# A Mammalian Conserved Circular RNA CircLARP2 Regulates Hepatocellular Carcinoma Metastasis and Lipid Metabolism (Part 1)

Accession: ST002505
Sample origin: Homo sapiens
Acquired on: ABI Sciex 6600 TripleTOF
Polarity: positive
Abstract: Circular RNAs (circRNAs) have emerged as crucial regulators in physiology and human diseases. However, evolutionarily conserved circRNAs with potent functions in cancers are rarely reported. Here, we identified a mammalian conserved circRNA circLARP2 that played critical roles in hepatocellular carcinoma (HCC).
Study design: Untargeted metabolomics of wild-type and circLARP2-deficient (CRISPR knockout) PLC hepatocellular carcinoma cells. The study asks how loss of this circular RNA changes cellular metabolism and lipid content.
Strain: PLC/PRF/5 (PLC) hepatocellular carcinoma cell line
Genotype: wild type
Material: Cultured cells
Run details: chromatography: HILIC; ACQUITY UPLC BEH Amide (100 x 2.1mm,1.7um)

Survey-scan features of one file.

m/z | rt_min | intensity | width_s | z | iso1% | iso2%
357.0871 | 0.85 | 2.0e6 | 6 | - | - | -
379.0688 | 0.85 | 1.8e6 | 4 | - | - | -
221.0179 | 0.85 | 1.8e6 | 3 | - | - | -
234.1846 | 0.85 | 1.6e6 | 4 | - | - | -
217.1053 | 0.85 | 1.6e6 | 8 | - | - | -
401.1631 | 0.85 | 1.4e6 | 7 | - | - | -
202.0858 | 0.86 | 8.3e6 | 6 | 1 | 17 | -
219.1123 | 0.86 | 4.4e6 | 7 | - | - | -
289.1615 | 0.86 | 2.6e6 | 4 | - | - | -
270.9771 | 0.86 | 2.3e6 | 4 | - | - | -
265.0343 | 0.86 | 2.1e6 | 5 | - | - | -
599.3889 | 0.86 | 1.9e6 | 3 | - | - | -
226.0235 | 0.86 | 1.8e6 | 4 | - | - | -
347.2298 | 0.86 | 1.7e6 | 5 | - | - | -
378.8994 | 0.86 | 1.7e6 | 4 | - | - | -
328.0139 | 0.86 | 1.6e6 | 4 | - | - | -
231.1198 | 0.86 | 1.5e6 | 6 | - | - | -
446.8868 | 0.86 | 1.4e6 | 4 | - | - | -
296.0653 | 0.88 | 4.1e6 | 6 | - | - | -
252.0922 | 0.88 | 4.1e6 | 8 | - | - | -
303.1771 | 0.88 | 3.9e6 | 4 | - | - | -
301.0677 | 0.88 | 3.9e6 | 6 | - | - | -
344.1420 | 0.88 | 3.0e6 | 8 | - | - | -
279.2036 | 0.88 | 2.5e6 | 5 | - | - | -
271.1145 | 0.88 | 2.5e6 | 5 | - | - | -
347.2034 | 0.88 | 2.3e6 | 5 | - | - | -
350.2893 | 0.88 | 2.0e6 | 5 | - | - | -
335.1052 | 0.88 | 2.0e6 | 7 | - | - | -
389.1131 | 0.88 | 1.8e6 | 6 | - | - | -
328.2454 | 0.88 | 1.7e6 | 6 | - | - | -
205.1308 | 0.88 | 1.7e6 | 4 | - | - | -
259.1511 | 0.88 | 1.6e6 | 4 | - | - | -
363.2038 | 0.88 | 1.4e6 | 5 | - | - | -
306.2631 | 0.89 | 1.4e7 | 6 | 1 | 17 | -
367.1314 | 0.89 | 7.7e6 | 6 | 1 | 16 | -
284.2190 | 0.89 | 2.3e6 | 6 | - | - | -
287.0884 | 0.89 | 2.0e6 | 5 | - | - | -
309.1259 | 0.89 | 1.9e6 | 8 | - | - | -
319.1512 | 0.89 | 1.8e6 | 4 | - | - | -
267.1852 | 0.89 | 1.8e6 | 6 | - | - | -
